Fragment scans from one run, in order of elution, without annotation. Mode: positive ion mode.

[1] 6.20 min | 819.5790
LARGE: m/z 819.5828
SMALL: m/z 117.0907	137.1008	234.1815	299.0633	305.8757	317.1296	349.2514	506.3412	649.4512	695.5477	725.4808	735.4821	815.6116	816.5392	816.6266	817.4171	817.5966

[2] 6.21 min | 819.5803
LARGE: m/z 819.5792
SMALL: m/z 186.1245	196.0060	239.0926	291.2153	299.0628	302.2090	330.2737	335.1464	337.1041	481.3890	495.8155	503.3969	815.5831	816.5672	816.6152	817.5533	817.6055

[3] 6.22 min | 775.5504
LARGE: m/z 775.5531
SMALL: m/z 99.0773	115.0704	117.0870	175.1303	186.1218	215.1451	233.1752	244.1680	273.1864	302.2185	447.2990	496.3299	561.3754	679.4708	737.4985	771.5958	772.0183

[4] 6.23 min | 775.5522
LARGE: m/z 775.5551
SMALL: m/z 101.0904	117.0896	157.0991	186.1209	215.1423	244.1687	273.1868	360.2554	389.2473	447.2900	563.3663	621.4215	677.4465	679.4453	771.6036	772.0126	773.5601

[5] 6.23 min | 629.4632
LARGE: m/z 627.4772	629.4606
SMALL: m/z 125.0969	149.1248	155.1029	181.1039	191.1784	277.2253	290.1368	331.2075	337.1098	363.2740	370.2486	411.3650	445.3473	517.3102	576.5517	627.3791

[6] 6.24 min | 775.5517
LARGE: m/z 101.0925	175.1308	215.1443	244.1660	447.2973	775.5549
SMALL: m/z 81.0265	186.1237	233.1771	331.2262	389.2544	505.3320	563.3776	738.5358	771.5375	771.6936	772.0097	772.5159

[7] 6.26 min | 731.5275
LARGE: m/z 731.5286
SMALL: m/z 81.0667	108.0809	117.0876	127.1451	137.1036	166.1368	175.1300	195.8041	206.1429	276.2626	283.2656	339.2303	563.3868	671.5107	727.5837	728.5391	729.5175

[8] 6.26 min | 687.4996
LARGE: m/z 687.5020
SMALL: m/z 170.1974	199.1300	233.1682	262.1993	301.2873	312.1932	337.1102	350.2230	604.4404	669.6981	683.5343	683.5690	684.5058	684.5545	684.6464	685.4264	685.5065

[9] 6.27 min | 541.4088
LARGE: m/z 541.4085
SMALL: m/z 135.1140	164.1419	183.1486	197.0712	282.2900	283.2816	319.0031	326.9097	347.7725	468.3827	497.4402	499.2777	520.8119	538.3952	538.6202	539.2461	539.4382

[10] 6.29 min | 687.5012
LARGE: m/z 685.5264	687.4991
SMALL: m/z 95.0427	108.0800	127.0821	175.1200	247.8279	258.1646	337.1008	380.2417	407.9754	409.2329	505.3350	511.4144	684.5082	684.5546	684.6403	685.4451

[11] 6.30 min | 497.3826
LARGE: m/z 497.3841
SMALL: m/z 95.0806	97.0982	107.0814	199.0360	213.0305	240.0917	253.0996	307.2138	313.1638	411.1976	476.4173	489.8007	494.3404	494.3745	494.5638	495.2205	495.5623

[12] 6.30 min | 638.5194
LARGE: m/z 87.0387	88.0437	211.0948	325.2044	374.2440	577.4655	635.3031	635.4629	636.5114	638.5212
SMALL: m/z 99.0761	115.0820	197.2170	340.3207	465.3341	495.4131	621.3954	621.4930

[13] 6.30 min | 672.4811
LARGE: m/z 108.0836	117.0879	137.1052	157.1181	166.1238	175.1305	186.1216	195.1468	215.1442	339.2322	340.2339	411.3554	505.3319	507.4168	669.5225	670.5276
SMALL: m/z 235.1663	425.3765

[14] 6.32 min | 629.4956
LARGE: m/z 627.4796	629.4964
SMALL: m/z 143.1029	161.0904	177.1110	178.0953	195.0120	209.1221	213.2238	253.2856	263.2337	346.0517	361.1673	385.2773	437.3715	575.5043	626.5164	627.3939

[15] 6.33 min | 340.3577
LARGE: m/z 340.3615
SMALL: m/z 112.1133	125.0192	130.1219	163.0665	163.0865	173.0923	183.0840	208.9996	251.1315	297.0504	303.1543	304.3023	321.2423	335.3362	338.1172	338.1536	338.3370

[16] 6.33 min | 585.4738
LARGE: m/z 423.3600	558.0154	583.4545	585.4692
SMALL: m/z 98.9154	232.9152	273.2269	286.7112	339.2724	343.2581	409.3317	424.3748	425.3961	475.2716	493.4167	582.5322	583.5216	583.5519

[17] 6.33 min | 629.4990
LARGE: m/z 627.4758	629.4971
SMALL: m/z 117.0893	151.0727	157.1235	161.1250	205.2037	206.2025	228.8140	239.9148	295.0440	295.1674	426.3777	463.2841	469.3664	549.3362	608.4727	626.4651

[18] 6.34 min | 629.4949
LARGE: m/z 627.4852	629.4965
SMALL: m/z 93.0676	117.0859	161.1322	173.0793	175.1341	195.1006	208.0030	215.1321	221.0796	267.1887	412.3531	505.3445	549.3375	562.0115	627.4139	627.5392

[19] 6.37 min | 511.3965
LARGE: m/z 508.5852	511.3973
SMALL: m/z 101.0508	111.1131	123.0370	125.0815	133.0867	189.1567	191.1780	203.1840	243.8736	262.1303	263.2068	282.2780	341.1058	508.4003	509.4480	509.5806

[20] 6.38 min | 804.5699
LARGE: m/z 175.1310	186.1227	215.1427	273.1869	737.4832	801.5695	802.5771
SMALL: m/z 115.0719	117.0893	233.1779	235.1591	244.1629	331.2268	447.2922	563.3788	679.4569	801.0405	804.5729

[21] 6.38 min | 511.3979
LARGE: m/z 508.5824	511.3970
SMALL: m/z 123.0398	151.0909	153.0929	163.1469	176.1511	189.1624	238.1148	295.3059	374.1173	419.3233	452.0202	490.4815	509.3327	509.4109	509.5829

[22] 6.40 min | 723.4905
LARGE: m/z 495.2658	551.3291	607.3901	608.3903	663.4534	664.4564	665.4593	685.4355
SMALL: m/z 383.1414	439.2016	496.2700	552.3339	553.3364	609.3967	686.4411

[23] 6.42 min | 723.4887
LARGE: m/z 495.2672	551.3292	552.3311	607.3921	608.3948	663.4537	664.4562	685.4341
SMALL: m/z 327.0797	383.1413	439.2019	440.2099	496.2704	553.3352	665.4643	686.4384

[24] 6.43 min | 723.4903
LARGE: m/z 495.2663	551.3304	552.3314	607.3908	608.3932	663.4523	664.4564	665.4581	685.4336
SMALL: m/z 383.1403	439.2051	496.2716	609.3952	686.4394

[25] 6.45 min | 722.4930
LARGE: m/z 495.2685	551.3289	552.3324	607.3928	608.3926	663.4537	664.4557	685.4374
SMALL: m/z 383.1384	439.2072	496.2705	609.3970	665.4601

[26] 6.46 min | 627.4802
LARGE: m/z 214.1547	624.0324	625.0352	627.4782
SMALL: m/z 101.0897	173.1502	186.0212	231.1985	289.2334	289.9314	314.3120	341.3123	350.2044	479.9932	565.4969	581.7832	611.5366	625.3147

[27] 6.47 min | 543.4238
LARGE: m/z 469.3863	470.3829	511.3983	512.4026	541.4408	543.4266
SMALL: m/z 111.0795	175.1358	181.1188	193.0854	259.0243	305.1441	437.7339	453.1306	489.2687	498.4058	525.3997	530.8542

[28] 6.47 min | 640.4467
LARGE: m/z 190.9064	293.2940	310.2176	351.2314	429.3203	436.3818	471.3322	559.4224	560.4186	561.4115	575.2061	606.4220	630.9681	637.5630	638.5046	638.6151	638.7921	640.4459

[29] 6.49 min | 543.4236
LARGE: m/z 469.3853	511.3953	512.4019	541.4438	543.4271
SMALL: m/z 123.0781	135.1087	197.0692	228.1080	293.1382	307.2276	367.3218	385.1880	449.3914	470.3981	503.1357	538.5504	541.3333

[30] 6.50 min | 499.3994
LARGE: m/z 425.3608	426.3705	467.3731	468.3730	475.4052	497.1585	497.4167	499.3956
SMALL: m/z 109.0526	134.0667	151.1455	173.0061	199.1744	208.1375	253.2556	282.0220	476.3960	495.5530

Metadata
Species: Homo sapiens
Mass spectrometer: maXis
Material: skin
Clinical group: healthy
Title: DrugMetabolism
